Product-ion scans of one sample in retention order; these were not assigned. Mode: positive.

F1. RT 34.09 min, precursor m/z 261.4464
165.0541 18
193.1150 5
194.0544 17
199.2106 53
201.1451 53
215.2419 22
220.0858 18
243.1882 100

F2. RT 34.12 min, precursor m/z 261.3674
193.0829 8
197.0852 15
201.2417 26
203.1482 26
215.2259 100
219.1476 9
243.1904 90

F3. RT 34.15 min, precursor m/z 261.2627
159.1479 16
183.0853 7
200.9604 10
201.2444 14
213.1164 8
215.1947 30
217.2107 19
219.2421 18
242.2106 9
243.1759 100

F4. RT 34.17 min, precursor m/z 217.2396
174.9613 100

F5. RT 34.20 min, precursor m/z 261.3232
119.0858 26
187.0858 75
189.2108 22
201.1796 44
214.9381 16
219.8660 12
225.1794 45
233.1783 17
243.1220 100

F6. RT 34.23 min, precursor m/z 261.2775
102.1170 23
133.1170 95
201.2101 51
215.1688 52
217.2105 47
219.7732 28
243.2299 100

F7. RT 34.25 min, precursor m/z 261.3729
187.1169 25
203.1483 32
215.1746 100
219.2709 13
243.1208 70

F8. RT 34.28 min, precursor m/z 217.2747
81.1398 97
129.0428 5
176.0230 100

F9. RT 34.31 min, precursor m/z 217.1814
149.0533 15
154.1470 19
170.9918 7
174.9296 100
175.1586 58
194.2109 61
197.9942 36

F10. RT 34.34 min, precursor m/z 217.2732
149.0518 100

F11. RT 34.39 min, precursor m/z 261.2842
173.1484 28
187.1498 50
201.1355 100
215.1776 76
217.2733 66
243.2544 32

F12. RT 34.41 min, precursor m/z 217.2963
81.0484 100

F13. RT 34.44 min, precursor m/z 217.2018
81.3638 19
175.0445 100

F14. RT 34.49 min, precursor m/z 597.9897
597.6023 100
597.7758 19
598.0773 1

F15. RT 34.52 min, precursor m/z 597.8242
597.5941 100
597.7739 13

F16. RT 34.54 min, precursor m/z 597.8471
597.5692 100
597.7309 18
597.9883 1

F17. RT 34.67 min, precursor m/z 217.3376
154.3357 32
176.0544 61
200.0574 100

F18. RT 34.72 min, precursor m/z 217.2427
175.0263 100

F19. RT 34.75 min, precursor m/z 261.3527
144.9924 18
175.9923 27
183.2106 22
188.2105 24
194.0541 16
199.1983 31
215.2096 17
222.9922 18
241.2109 23
243.2047 100

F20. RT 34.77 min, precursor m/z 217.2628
81.1165 100
159.0838 32
191.0430 5

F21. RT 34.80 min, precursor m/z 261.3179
169.1478 31
194.0539 12
199.2418 23
201.2402 23
215.2123 100
219.2110 9
243.0671 36
243.2260 6

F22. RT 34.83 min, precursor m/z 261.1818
171.1788 36
173.0544 42
189.1793 36
214.0177 5
215.1536 93
219.0543 56
224.9915 10
243.2083 100

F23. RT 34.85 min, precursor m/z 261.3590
151.1170 78
155.1481 76
159.1481 100
192.9923 70
199.2448 74
201.2421 93
205.0230 67
215.1873 85
240.2416 88
243.2348 53

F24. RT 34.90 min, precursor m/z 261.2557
175.2108 39
197.0545 45
215.0247 59
225.1162 10
243.1411 100

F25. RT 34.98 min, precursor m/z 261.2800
143.1479 33
199.0846 17
201.1482 22
215.2319 100
242.9920 16

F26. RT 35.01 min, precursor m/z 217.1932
81.3036 30
172.1169 100
175.1026 80

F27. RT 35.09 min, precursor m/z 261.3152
155.0854 10
199.1772 5
201.2129 100
203.2104 59
205.2393 7

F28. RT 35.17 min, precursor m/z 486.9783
209.2490 85
210.2461 23
213.2647 10
226.2829 37
244.2108 8
297.3570 12
451.4402 11
456.5201 15
468.5297 100
469.5687 37

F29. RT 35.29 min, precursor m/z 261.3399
197.2426 19
203.0420 51
215.1728 74
217.0545 18
242.9596 12
243.2287 100

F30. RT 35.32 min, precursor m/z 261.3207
197.1477 75
201.2091 47
203.0834 30
243.1534 100

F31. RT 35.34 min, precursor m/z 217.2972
199.1794 100

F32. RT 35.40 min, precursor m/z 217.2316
145.1167 100

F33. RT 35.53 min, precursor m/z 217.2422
81.0876 100
111.0833 6
134.0540 11
193.0233 31

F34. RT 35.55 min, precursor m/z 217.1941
81.0545 100
149.0166 11
175.0841 65
175.9278 43
199.0845 63

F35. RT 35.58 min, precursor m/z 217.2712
108.2109 100
136.2614 5
142.3971 52
175.0528 15

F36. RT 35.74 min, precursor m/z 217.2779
81.1162 100
198.2661 16

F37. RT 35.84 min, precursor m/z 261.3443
173.1795 99
187.0234 90
197.2421 100
243.1354 5

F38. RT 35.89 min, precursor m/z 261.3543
159.1788 6
215.2088 50
243.1644 100

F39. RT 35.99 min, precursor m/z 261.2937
173.2104 25
193.0855 35
217.1484 36
243.2741 100

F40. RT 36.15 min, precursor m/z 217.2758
81.2018 5
173.1486 100

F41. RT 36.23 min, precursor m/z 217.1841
130.1114 8
160.2420 49
175.0854 100

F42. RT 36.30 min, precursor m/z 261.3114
119.1797 37
145.2419 100
189.0516 22

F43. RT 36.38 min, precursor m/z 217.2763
199.3284 100

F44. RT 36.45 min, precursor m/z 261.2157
199.1371 30
201.1480 26
215.1818 100
216.1178 32
217.2410 23
243.0859 43

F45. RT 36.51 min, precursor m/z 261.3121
243.1046 100

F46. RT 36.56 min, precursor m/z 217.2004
108.2414 39
158.8981 86
174.9921 100

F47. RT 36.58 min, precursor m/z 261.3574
171.2096 24
199.1797 100
201.2106 14
215.2418 76
243.0859 65

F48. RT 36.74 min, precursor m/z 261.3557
167.1419 7
173.2102 12
202.1793 100
215.2420 25

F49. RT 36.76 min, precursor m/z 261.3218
164.9920 70
199.1794 59
220.0543 100
232.0795 15

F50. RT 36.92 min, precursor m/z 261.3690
203.0857 100
216.0806 5
243.0233 74
243.2629 22

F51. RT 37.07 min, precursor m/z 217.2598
81.2101 100

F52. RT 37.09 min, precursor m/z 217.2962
81.1106 100

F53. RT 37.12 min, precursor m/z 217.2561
149.0544 100
186.2354 5

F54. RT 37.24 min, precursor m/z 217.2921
81.2677 100

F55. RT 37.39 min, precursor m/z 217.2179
157.0850 100

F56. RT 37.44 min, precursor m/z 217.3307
81.1663 12
149.1157 100

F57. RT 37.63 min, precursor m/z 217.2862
149.0546 100
174.9919 82

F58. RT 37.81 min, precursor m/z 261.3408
194.0541 100

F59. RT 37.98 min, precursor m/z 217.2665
81.2666 100

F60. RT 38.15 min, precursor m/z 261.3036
133.0856 52
215.3045 100
225.0801 6

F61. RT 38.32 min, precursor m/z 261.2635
199.3042 100
217.3044 83
243.2736 27

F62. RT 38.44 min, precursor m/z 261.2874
163.1562 5
187.2406 100

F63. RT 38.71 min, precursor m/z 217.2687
158.9595 19
171.1169 100

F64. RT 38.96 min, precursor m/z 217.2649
81.1481 41
134.0227 100

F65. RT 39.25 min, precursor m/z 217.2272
174.1794 94
175.0228 100

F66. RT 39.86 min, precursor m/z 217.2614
81.0854 44
171.0545 100

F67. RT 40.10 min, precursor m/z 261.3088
189.2101 52
243.2104 100

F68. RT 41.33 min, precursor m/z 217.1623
193.0544 100

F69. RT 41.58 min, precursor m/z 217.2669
180.1250 100

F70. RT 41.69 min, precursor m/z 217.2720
176.0228 100

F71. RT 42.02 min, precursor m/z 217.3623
76.2984 100

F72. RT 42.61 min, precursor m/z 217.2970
157.2617 100

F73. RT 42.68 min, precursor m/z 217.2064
171.3348 100

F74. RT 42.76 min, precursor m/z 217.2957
149.0546 100

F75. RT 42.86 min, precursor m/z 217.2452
176.0229 100

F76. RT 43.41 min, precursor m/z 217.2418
193.0730 100

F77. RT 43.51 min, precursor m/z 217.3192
202.0938 100

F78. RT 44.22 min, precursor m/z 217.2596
173.1484 100

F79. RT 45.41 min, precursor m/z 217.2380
176.0233 100

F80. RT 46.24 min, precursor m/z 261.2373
158.9294 100

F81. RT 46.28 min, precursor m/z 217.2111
192.8971 100

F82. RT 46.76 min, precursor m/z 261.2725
185.1172 100
243.2105 60

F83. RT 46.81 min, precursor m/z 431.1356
159.0653 5
227.0095 100
295.0024 15
362.9773 93

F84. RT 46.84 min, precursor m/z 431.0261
159.0412 6
227.0157 99
295.0392 10
362.9784 100

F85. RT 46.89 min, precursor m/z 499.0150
159.0559 5
227.0481 73
362.9933 100
430.4529 6
431.0157 93

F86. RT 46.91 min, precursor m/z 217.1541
81.1790 100
159.0189 9

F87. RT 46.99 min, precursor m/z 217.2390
81.1481 100
91.1766 100

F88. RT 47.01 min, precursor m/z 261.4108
108.0211 7
189.1151 5
194.0857 39
201.1277 78
243.2420 100

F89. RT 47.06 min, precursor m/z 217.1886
81.1288 100

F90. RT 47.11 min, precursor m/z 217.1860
81.0717 40
175.1790 62
198.1174 100

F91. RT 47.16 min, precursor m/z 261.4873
194.0402 73
201.1878 100
215.1489 49
243.1166 33

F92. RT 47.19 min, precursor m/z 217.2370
148.9294 83
156.8937 4
157.1180 54
175.0366 35
176.1051 100
186.0540 59

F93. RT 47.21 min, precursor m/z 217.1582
175.0119 100
175.2267 6
199.1171 11

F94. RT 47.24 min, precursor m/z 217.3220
81.1359 6
98.1463 23
107.9566 70
148.9920 78
176.0855 100

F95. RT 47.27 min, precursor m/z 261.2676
215.1304 72
219.1795 30
243.0519 100
243.2193 33

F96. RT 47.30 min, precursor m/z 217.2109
174.9603 100
175.1860 7
192.9301 4

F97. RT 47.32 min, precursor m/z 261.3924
176.1482 17
177.1483 14
193.9920 20
215.1867 41
220.0200 57
225.1171 14
233.2090 23
243.1938 100
243.8661 7

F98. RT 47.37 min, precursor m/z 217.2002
80.9959 7
175.0063 100
175.1658 18
176.0700 18
188.2107 23
194.0549 6

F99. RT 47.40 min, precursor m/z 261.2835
173.1333 100
187.0860 11
194.0613 18
197.2105 5
201.0855 39
215.1330 65
219.9909 15
243.2300 43
244.0857 22

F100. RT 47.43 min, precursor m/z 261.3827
173.1922 85
201.1795 29
203.0855 27
215.1237 100
219.2103 17
220.0486 5
237.9297 26
243.1895 54

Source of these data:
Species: Chlosyne lacinia
Preparation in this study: Freeze-dried samples extracted with MeOH:H2O 7:3 with hydrocortisone internal standard; C18 column, water/acetonitrile with 0.1% formic acid gradient; Bruker amaZon SL ion trap, positive mode.
This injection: extract: methanol:water 7:3; method: positive mode, ion trap; material: pupae
Study: C.lacinia e T. diversifolia
Keywords: LC-MS, Chlosyne lacinia, Tithonia diversifolia
